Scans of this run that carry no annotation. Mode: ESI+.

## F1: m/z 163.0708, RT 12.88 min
Big peaks (25-100%):
84.962 / 105.037 / 115.987 / 119.075 / 119.974 / 130.023 / 139.987 / 142.069 / 145.062

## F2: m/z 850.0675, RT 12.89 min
Big peaks (25-100%):
808.002
Mid-size peaks (5-25%):
543.957 / 655.982 / 675.982 / 809.004
Small peaks (0-5%):
339.940 / 391.940 / 563.963

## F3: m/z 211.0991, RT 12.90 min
Big peaks (25-100%):
105.034 / 149.060
Mid-size peaks (5-25%):
95.049 / 106.041 / 106.997 / 119.952 / 133.091 / 162.006 / 168.069 / 170.915 / 173.008 / 186.931 / 196.175 / 199.037

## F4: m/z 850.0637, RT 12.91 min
Big peaks (25-100%):
808.000 / 809.003
Mid-size peaks (5-25%):
212.917 / 675.980
Small peaks (0-5%):
245.941 / 451.945 / 543.957

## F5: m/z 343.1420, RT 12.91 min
Big peaks (25-100%):
105.032 / 163.076
Mid-size peaks (5-25%):
106.036 / 149.054 / 164.078 / 164.994 / 274.920 / 285.313 / 321.897
Small peaks (0-5%):
262.841 / 290.923 / 306.177 / 341.239

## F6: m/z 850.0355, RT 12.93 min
Big peaks (25-100%):
808.003
Mid-size peaks (5-25%):
245.936 / 675.975 / 693.983 / 809.013 / 850.047
Small peaks (0-5%):
248.915 / 431.946 / 471.959

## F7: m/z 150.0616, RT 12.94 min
Big peaks (25-100%):
89.059 / 91.052 / 105.034 / 110.061 / 121.973 / 128.008 / 132.962 / 150.063
Mid-size peaks (5-25%):
99.006 / 106.035 / 126.047 / 131.005 / 131.997

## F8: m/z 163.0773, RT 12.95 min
Big peaks (25-100%):
105.035 / 163.075
Mid-size peaks (5-25%):
125.003 / 127.055 / 132.960 / 135.044 / 138.986 / 146.077
Small peaks (0-5%):
139.978

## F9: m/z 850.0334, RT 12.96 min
Big peaks (25-100%):
807.999 / 850.044
Mid-size peaks (5-25%):
245.935 / 431.946 / 543.962 / 655.979 / 675.975 / 809.006
Small peaks (0-5%):
234.966 / 244.929 / 247.938 / 319.935 / 346.967 / 676.981

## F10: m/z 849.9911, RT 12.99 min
Big peaks (25-100%):
807.998
Mid-size peaks (5-25%):
675.985 / 809.008 / 810.011
Small peaks (0-5%):
175.988 / 245.933 / 693.992

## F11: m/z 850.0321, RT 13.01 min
Big peaks (25-100%):
808.005
Mid-size peaks (5-25%):
245.936 / 523.953 / 808.996 / 810.016
Small peaks (0-5%):
675.971

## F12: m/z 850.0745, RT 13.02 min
Big peaks (25-100%):
808.000
Mid-size peaks (5-25%):
451.946 / 543.957 / 675.981 / 807.903 / 809.002
Small peaks (0-5%):
695.978 / 808.939

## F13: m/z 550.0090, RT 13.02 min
Big peaks (25-100%):
337.111 / 527.000
Mid-size peaks (5-25%):
113.963 / 115.960 / 133.968 / 338.097 / 417.034 / 451.055 / 464.811 / 527.481 / 527.991 / 533.513 / 537.009 / 538.005

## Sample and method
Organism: Homo sapiens
Acquired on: maXis
Material: feces
Title: Danone fermentation study
